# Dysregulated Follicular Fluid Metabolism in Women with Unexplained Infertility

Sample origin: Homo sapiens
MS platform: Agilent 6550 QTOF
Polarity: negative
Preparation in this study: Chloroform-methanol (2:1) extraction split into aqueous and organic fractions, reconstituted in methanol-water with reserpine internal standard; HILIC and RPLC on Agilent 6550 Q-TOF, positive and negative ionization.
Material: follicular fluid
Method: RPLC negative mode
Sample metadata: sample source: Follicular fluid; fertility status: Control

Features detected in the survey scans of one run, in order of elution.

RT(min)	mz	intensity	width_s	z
11.34	899.5640	1.4e3	18	-
11.44	880.5978	3.2e3	22	1
11.44	743.6050	2.0e3	31	-
11.51	878.5180	2.5e3	34	-
11.51	902.5193	1.4e3	18	-
11.59	829.6365	3.6e3	22	-
11.59	769.6160	3.3e3	55	-
11.65	882.6072	3.1e3	41	1
11.65	884.6210	2.6e3	45	-
11.71	809.6079	2.1e3	43	-
11.80	688.9502	2.0e3	76	-
11.84	888.9368	4.1e3	65	-
11.84	807.6080	3.9e3	60	-
11.84	838.9413	3.8e3	61	-
11.84	858.6746	2.8e3	31	-
11.84	738.9461	2.6e3	52	-
11.84	831.6496	2.4e3	56	-
11.84	796.6350	2.3e3	13	-
11.88	382.9978	2.8e3	40	-
11.88	599.0044	2.6e3	47	-
11.91	788.9434	3.2e3	66	-
11.91	286.9920	3.1e3	27	-
11.91	352.9912	2.8e3	36	-
11.91	244.9832	2.5e3	16	-
11.91	534.9977	2.4e3	28	-
11.91	984.7378	2.4e3	16	1
11.91	245.0005	2.0e3	13	-
11.91	196.9919	1.9e3	15	-
11.91	949.0193	1.6e3	28	-
11.91	207.0037	1.4e3	13	-
11.91	959.0179	1.4e3	20	-
11.95	938.9328	3.9e3	55	-
11.95	366.9920	2.7e3	32	-
11.95	638.9989	2.6e3	26	-
11.95	270.9867	2.5e3	26	-
11.95	885.6268	1.3e3	8	-
11.97	230.9906	3.7e3	21	-
11.97	988.9292	3.6e3	50	-
11.97	378.9914	3.3e3	41	-
11.97	299.0126	3.2e3	34	-
11.97	232.9842	2.6e3	43	-
11.97	288.9969	2.4e3	43	-
11.97	294.9933	2.4e3	42	-
11.97	877.0163	1.8e3	77	-
11.97	271.0164	1.5e3	14	-
12.01	421.0026	3.4e3	38	-
12.01	262.9906	2.3e3	17	-
12.01	911.6358	2.3e3	50	-
12.01	886.6326	2.2e3	40	-
12.01	813.0096	2.1e3	35	-
12.01	128.0339	1.5e3	16	-
12.01	860.6228	1.4e3	13	-
12.06	488.9974	2.7e3	45	-
12.06	445.0026	2.6e3	40	-
12.06	964.7706	2.4e3	21	-
12.06	793.0110	2.2e3	36	-
12.13	992.7971	1.9e3	13	-
12.13	966.7837	1.4e3	10	-
12.18	252.9903	2.5e3	66	-
12.23	839.0195	2.2e3	66	-
12.27	233.0015	1.9e3	15	-
12.31	156.8939	1.9e3	61	-
12.31	481.3084	1.7e3	28	-
12.31	556.3076	1.3e3	18	-
12.36	196.9843	1.8e3	22	-
12.43	861.6542	2.9e3	85	1
12.43	880.5813	2.2e3	39	-
12.43	888.6453	1.6e3	35	-
12.43	915.6482	1.5e3	28	-
12.48	859.6807	3.0e3	92	1
12.48	785.6492	1.7e3	44	-
12.54	838.6434	3.6e3	72	-
12.54	270.9807	3.5e3	17	-
12.54	914.6596	2.4e3	58	-
12.54	510.8817	1.9e3	67	-
12.54	593.4741	1.9e3	55	-
12.54	559.4682	1.7e3	29	-
12.59	687.0123	4.0e3	308	-
12.59	713.0131	4.0e3	301	-
12.59	542.8442	3.3e3	288	-
12.59	578.8025	2.2e3	274	-
12.59	575.4650	2.1e3	41	-
12.59	546.8386	1.8e3	199	-
12.59	595.4891	1.7e3	41	-
12.65	711.0143	4.1e3	299	-
12.65	663.0102	4.0e3	308	-
12.65	707.0136	3.9e3	295	-
12.65	737.0145	3.6e3	304	-
12.65	847.0211	3.2e3	299	-
12.65	821.0195	3.2e3	304	-
12.65	893.5988	3.1e3	75	-
12.65	879.0231	2.9e3	297	-
12.65	915.0247	2.7e3	86	-
12.65	887.0165	2.4e3	60	-
12.65	865.6521	1.8e3	50	-
12.70	697.0136	4.0e3	295	-
12.70	881.5805	3.2e3	73	1
12.70	245.0004	3.2e3	34	-
12.70	238.9931	2.9e3	49	-
12.70	891.0240	2.7e3	301	-
